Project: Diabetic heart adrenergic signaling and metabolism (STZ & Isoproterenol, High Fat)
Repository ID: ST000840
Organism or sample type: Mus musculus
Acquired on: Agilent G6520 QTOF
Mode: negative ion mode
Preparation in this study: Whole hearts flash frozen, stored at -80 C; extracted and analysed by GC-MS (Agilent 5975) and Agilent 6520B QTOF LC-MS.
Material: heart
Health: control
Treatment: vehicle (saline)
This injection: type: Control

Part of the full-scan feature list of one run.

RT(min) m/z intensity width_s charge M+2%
8.04 539.120 2.1e3 29 - -
8.04 289.044 1.0e3 25 - -
8.04 227.191 1.0e3 28 - -
8.04 562.494 1.0e3 19 - -
8.04 413.286 8.2e2 15 - -
8.04 120.032 8.1e2 37 - -
8.06 744.519 1.5e3 39 - -
8.06 777.529 1.5e3 103 - -
8.06 147.041 1.2e3 21 - -
8.07 441.117 3.2e3 74 - -
8.07 421.212 2.2e3 69 - -
8.07 116.957 1.3e3 47 - -
8.07 657.556 9.9e2 70 - -
8.09 182.040 4.2e3 34 - -
8.09 575.464 2.6e3 43 - -
8.09 965.971 1.6e3 150 - -
8.09 329.230 1.6e3 16 - -
8.09 763.493 1.5e3 83 - -
8.09 206.042 1.1e3 14 - -
8.09 895.535 8.2e2 12 - -
8.11 806.520 1.1e3 30 - -
8.11 791.523 1.0e3 20 - -
8.11 203.092 9.8e2 14 - -
8.11 832.508 9.1e2 11 - -
8.11 749.485 9.1e2 19 - -
8.12 805.532 1.9e3 53 - -
8.12 642.537 1.3e3 71 - -
8.12 635.189 1.3e3 60 - -
8.12 872.524 8.3e2 12 - -
8.14 684.577 9.5e2 34 - -
8.14 465.103 8.9e2 12 - -
8.14 413.282 8.5e2 6 - -
8.16 183.954 3.4e3 16 - -
8.16 475.943 1.2e3 14 - -
8.16 938.965 7.9e2 31 - -
8.17 328.950 2.4e3 15 - -
8.17 211.120 8.8e2 8 - -
8.19 330.952 1.3e3 12 - -
8.21 761.513 1.8e3 17 - -
8.21 433.960 1.7e3 17 - -
8.21 580.951 1.3e3 15 - -
8.21 171.058 9.6e2 7 - -
8.22 564.979 4.2e3 15 - -
8.22 236.083 8.6e2 12 - -
8.22 848.573 8.5e2 18 - -
8.24 598.480 2.0e3 25 1 50
8.24 711.962 1.3e3 10 - -
8.24 637.190 9.4e2 22 - -
8.26 211.123 1.2e3 9 - -
8.26 566.974 1.1e3 13 - -
8.27 410.114 2.6e3 23 - -
8.27 836.981 9.7e2 11 - -
8.27 288.964 9.3e2 28 - -
8.27 932.560 8.3e2 44 - -
8.27 830.974 8.1e2 17 - -
8.29 558.971 2.4e3 16 - -
8.29 419.981 2.1e3 17 - -
8.29 761.509 2.0e3 37 - -
8.29 891.539 1.1e3 30 - -
8.29 886.530 1.1e3 31 - -
8.29 816.998 1.1e3 21 - -
8.29 562.499 8.9e2 14 - -
8.29 401.934 8.8e2 19 - -
8.29 465.110 8.2e2 8 - -
8.29 917.565 8.0e2 32 1 81
8.31 237.081 3.4e3 45 - -
8.31 180.026 3.4e3 13 - -
8.31 808.992 1.8e3 19 - -
8.31 899.532 1.2e3 30 1 -
8.31 1006.550 1.0e3 32 1 -
8.31 292.974 9.5e2 15 - -
8.31 145.983 9.3e2 45 - -
8.32 907.557 3.3e3 34 1 -
8.32 310.986 9.5e2 22 - -
8.34 815.000 2.9e3 17 1 -
8.34 931.556 1.6e3 36 - -
8.34 929.542 1.2e3 36 - -
8.34 538.985 1.1e3 17 - -
8.34 775.140 9.4e2 11 - -
8.34 689.992 8.8e2 17 - -
8.34 427.246 8.7e2 9 - -
8.36 1065.029 1.4e3 21 - -
8.36 466.108 9.4e2 18 - -
8.37 184.089 1.4e3 24 - -
8.37 670.004 8.6e2 20 - -
8.39 871.513 2.1e3 75 1 27
8.39 398.001 1.3e3 14 - -
8.39 934.003 1.0e3 21 - -
8.39 660.140 1.0e3 22 - -
8.40 536.990 2.8e3 52 1 -
8.40 408.134 1.9e3 39 - -
8.40 787.012 1.9e3 47 1 43
8.40 807.966 1.6e3 281 - -
8.40 911.563 1.2e3 22 1 -
8.40 915.559 1.2e3 28 - -
8.40 192.037 1.1e3 6 - -
8.40 252.013 8.1e2 10 - -
8.42 135.038 3.2e3 14 - -
8.42 422.085 8.7e2 16 - -
8.42 1190.039 8.2e2 12 - -
